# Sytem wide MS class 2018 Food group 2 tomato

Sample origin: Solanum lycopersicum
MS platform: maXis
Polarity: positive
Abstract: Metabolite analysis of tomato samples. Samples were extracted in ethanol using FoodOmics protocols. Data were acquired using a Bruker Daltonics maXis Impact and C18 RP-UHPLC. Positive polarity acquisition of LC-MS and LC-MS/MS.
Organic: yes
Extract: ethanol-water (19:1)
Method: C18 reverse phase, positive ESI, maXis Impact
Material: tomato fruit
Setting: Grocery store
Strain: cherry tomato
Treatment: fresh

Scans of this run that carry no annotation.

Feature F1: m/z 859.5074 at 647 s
521.3051 9
523.3225 2
801.5494 100
802.5560 50
803.5568 10
857.5804 4

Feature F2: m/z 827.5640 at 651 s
216.9230 4
226.9510 5
519.2936 11
520.2955 7
549.3417 7
550.3376 4
769.4786 5
825.5661 4
827.5665 100

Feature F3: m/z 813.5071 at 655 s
216.9216 7
299.0632 5
533.2722 10
534.2758 7
557.2692 16
813.5092 100

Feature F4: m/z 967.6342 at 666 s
683.3610 6
777.5489 13
778.5417 10
779.5539 4
967.6312 100

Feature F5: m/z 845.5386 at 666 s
216.9232 3
497.3110 4
521.3009 3
777.5514 100
778.5503 52
779.5621 11
780.5627 4
800.5269 3

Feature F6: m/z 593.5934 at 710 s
226.9520 6
309.3247 12
310.3113 100
311.3121 22
327.3335 30
328.3391 7
368.9473 6
436.9378 9
593.5933 13

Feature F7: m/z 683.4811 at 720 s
216.9205 10
226.9534 8
295.8971 8
559.5186 11
560.5276 7
615.4973 100
616.4965 41
617.5091 9

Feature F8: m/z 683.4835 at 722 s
90.9768 5
216.9245 2
295.8954 3
313.2708 3
615.4963 100
616.4984 43
617.4932 8

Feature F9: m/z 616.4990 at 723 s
313.2723 11
359.2553 10
540.0076 11
559.5042 9
616.4987 100

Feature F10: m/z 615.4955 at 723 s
337.2769 5
359.2543 6
615.4954 100

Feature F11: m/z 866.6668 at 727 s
158.9634 6
218.9192 7
863.4871 9
864.4977 5
866.6671 100

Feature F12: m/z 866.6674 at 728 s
218.9220 7
226.9539 5
317.8774 5
863.4924 8
864.4917 7
866.6698 100

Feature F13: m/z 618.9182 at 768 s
158.9637 39
476.9220 37
477.9893 70
540.0016 100
558.0165 60
615.5811 73
616.5803 47

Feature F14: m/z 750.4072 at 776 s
148.9952 6
226.9530 7
679.6008 9
709.3799 100
710.3859 58
711.3826 53
712.3870 21
747.4802 5

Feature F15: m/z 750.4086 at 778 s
148.9974 2
295.8891 2
693.3531 2
709.3792 100
710.3837 52
711.3779 56
712.3843 14
713.3837 2
747.4799 2

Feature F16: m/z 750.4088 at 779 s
148.9955 3
709.3812 100
710.3842 47
711.3804 47
712.3860 16
713.3867 3

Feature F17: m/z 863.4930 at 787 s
200.9533 4
216.9245 9
583.2492 7
607.2536 8
608.2554 3
861.4716 16
863.4934 100

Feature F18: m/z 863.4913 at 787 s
216.9216 8
226.9541 6
270.9917 4
583.2531 9
584.2595 4
607.2568 6
861.4758 24
863.4898 100
